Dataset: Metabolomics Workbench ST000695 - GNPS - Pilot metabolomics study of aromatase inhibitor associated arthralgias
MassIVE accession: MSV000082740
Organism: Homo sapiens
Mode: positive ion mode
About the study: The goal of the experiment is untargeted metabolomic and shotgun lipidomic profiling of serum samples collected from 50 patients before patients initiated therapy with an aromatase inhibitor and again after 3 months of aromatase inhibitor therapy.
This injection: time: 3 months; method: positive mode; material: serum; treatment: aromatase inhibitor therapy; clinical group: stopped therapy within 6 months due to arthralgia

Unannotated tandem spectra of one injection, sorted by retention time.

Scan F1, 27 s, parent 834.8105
m/e            INTENSITY %
=============================
136.9404       8
218.9389       9
234.9223       11
292.8745       28
294.8747       34
300.9378       7
316.9326       7
332.8869       10
376.9294       18
392.8965       8
398.9222       10
414.8915       8
458.8593       8
458.8783       15
474.8456       22
474.9033       13
480.9249       15
496.8940       19
540.8522       16
540.8872       14
556.8324       12
556.8586       18
556.8835       10
572.8345       24
588.9564       7
636.8710       10
638.8349       14
638.8884       15
654.8234       24
654.8831       14
670.8122       8
736.8373       37
736.8971       13
774.8014       19
785.4478       32
834.8082       100

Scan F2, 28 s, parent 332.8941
m/e            INTENSITY %
=============================
136.9402       100
234.9171       85
332.8930       22

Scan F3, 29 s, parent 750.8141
m/e            INTENSITY %
=============================
112.8971       8
136.9408       6
292.8798       100
356.8491       5
425.1283       53
472.8546       39
554.8672       6
570.8161       31
570.8583       6
652.8304       13
652.8539       20
733.4977       14
750.8156       95

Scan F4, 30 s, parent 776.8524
m/e            INTENSITY %
=============================
138.9365       15
176.8747       9
218.9378       36
218.9503       10
236.9152       10
318.9209       29
340.8804       33
438.8514       7
496.9096       29
498.8994       40
512.8809       7
514.8724       15
596.8597       100
612.8461       24
618.8282       24
678.8667       76
716.7892       26
716.8354       52
776.8552       27

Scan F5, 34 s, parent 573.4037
m/e            INTENSITY %
=============================
59.0526        2
89.0610        4
101.0929       2
133.0847       7
145.1203       3
147.0990       4
159.1389       3
177.1107       6
187.1304       2
191.1316       2
203.1678       3
205.1357       2
247.1953       2
277.0720       1
285.7130       2
325.1414       1
327.2136       4
355.0656       2
372.2369       7
393.2728       2
409.1599       19
425.1317       4
431.1387       2
437.1962       5
439.1967       2
446.7100       2
453.1572       6
453.1747       5
467.1888       4
513.1741       30
524.8438       2
556.4252       2
564.8933       11
565.7538       1
567.3865       1
573.4092       100

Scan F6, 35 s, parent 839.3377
m/e            INTENSITY %
=============================
425.1362       25
453.1674       100
839.3375       10

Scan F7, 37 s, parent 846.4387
m/e            INTENSITY %
=============================
119.0864       11
281.1392       7
415.2112       100
432.2382       40
846.4424       15

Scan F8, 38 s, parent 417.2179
m/e            INTENSITY %
=============================
119.0863       82
120.0896       49
121.0939       15
135.0801       4
136.0854       3
417.2191       100

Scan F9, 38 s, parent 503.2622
m/e            INTENSITY %
=============================
59.0634        100
88.0770        53
89.0780        16
119.0914       13
415.2095       95
416.2098       24
416.2357       47

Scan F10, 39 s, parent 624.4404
m/e            INTENSITY %
=============================
55.0565        1
59.0538        1
89.0607        5
101.0991       2
145.1217       3
161.1245       5
203.1545       4
326.0972       2
395.2631       2
415.2061       15
432.2213       5
438.1936       2
453.1684       9
454.1642       1
615.9326       17
624.4360       100

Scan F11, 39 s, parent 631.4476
m/e            INTENSITY %
=============================
437.1916       100
631.4485       31

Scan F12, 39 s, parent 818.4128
m/e            INTENSITY %
=============================
119.0860       11
281.1375       5
387.1791       19
404.2079       11
415.2094       100
432.2358       47
818.4017       17

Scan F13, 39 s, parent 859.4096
m/e            INTENSITY %
=============================
194.1172       41
205.1438       5
224.0988       5
252.1053       6
415.2005       5
445.2104       100
445.2784       5
453.1600       22
473.2518       9
859.4042       14

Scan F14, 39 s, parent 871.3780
m/e            INTENSITY %
=============================
453.1664       13
454.1680       28
455.1687       73
456.1694       100
457.1710       59
871.3712       34

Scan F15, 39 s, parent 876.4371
m/e            INTENSITY %
=============================
119.0865       6
194.1176       21
281.1400       4
415.2103       80
432.2366       33
445.2116       100
461.2711       5
859.4054       5
876.4402       18

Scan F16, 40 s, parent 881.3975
m/e            INTENSITY %
=============================
437.1933       30
467.1925       100
881.3935       24

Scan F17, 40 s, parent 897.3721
m/e            INTENSITY %
=============================
453.1670       100
483.1671       57
897.3662       16

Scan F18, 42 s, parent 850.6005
m/e            INTENSITY %
=============================
119.0851       3
120.0888       2
135.0813       1
145.1218       1
159.1367       1
203.1634       1
281.1404       1
282.1488       1
283.1447       1
415.2121       6
416.2144       16
417.2168       18
418.2181       14
419.2231       7
432.2378       3
433.2394       8
434.2428       11
435.2456       8
436.2511       4
437.1930       2
453.1694       1
833.5687       2
833.5934       2
847.8339       1
850.6052       100

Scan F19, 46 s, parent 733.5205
m/e            INTENSITY %
=============================
437.1876       22
439.1923       4
453.1763       23
454.1638       2
733.5193       100

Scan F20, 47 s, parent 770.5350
m/e            INTENSITY %
=============================
59.0508        1
101.0633       2
133.0891       2
323.2078       4
355.1707       3
356.1902       3
356.2262       4
356.2817       5
415.2022       2
453.1628       3
454.1578       3
455.1662       7
455.1809       3
456.1684       10
762.0331       12
770.5388       100

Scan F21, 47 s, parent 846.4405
m/e            INTENSITY %
=============================
119.0860       9
281.1389       6
415.2112       100
432.2382       34
846.4419       12

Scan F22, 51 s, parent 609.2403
m/e            INTENSITY %
=============================
116.9687       8
195.0357       100
609.2338       22

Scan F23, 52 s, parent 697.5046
m/e            INTENSITY %
=============================
59.0529        8
117.0845       23
145.1275       13
159.1394       67
189.1437       15
191.1252       59
437.1867       100

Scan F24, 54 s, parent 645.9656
m/e            INTENSITY %
=============================
59.0493        2
59.0542        1
89.0573        1
131.1055       1
133.0873       4
145.1201       4
147.0983       1
159.1372       2
161.1169       3
191.1271       1
203.1653       4
217.1755       3
230.2513       4
231.2514       2
235.1577       3
337.2533       2
363.2348       3
366.2901       4
454.1695       3
500.3738       3
527.3815       2
558.3875       4
637.4600       25
645.9673       100

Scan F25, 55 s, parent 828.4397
m/e            INTENSITY %
=============================
119.0846       15
263.1263       16
397.2003       85
414.2281       100
415.2085       36
432.2340       16
460.2677       20
828.4281       17

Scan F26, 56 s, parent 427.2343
m/e            INTENSITY %
=============================
59.0630        31
133.0817       2
177.1050       3
374.2801       4
410.3224       19
427.2379       100

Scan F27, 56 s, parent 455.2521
m/e            INTENSITY %
=============================
59.0620        31
438.2470       2
455.2543       100

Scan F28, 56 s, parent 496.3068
m/e            INTENSITY %
=============================
100.1127       19
119.0845       13
263.1139       1
283.1749       4
397.2030       9
397.2163       4
496.3052       100

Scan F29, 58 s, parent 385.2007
m/e            INTENSITY %
=============================
105.0706       8
133.0648       100
251.1252       55
385.2005       17

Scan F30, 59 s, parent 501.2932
m/e            INTENSITY %
=============================
59.0638        13
466.3642       3
492.3593       2
501.2929       100
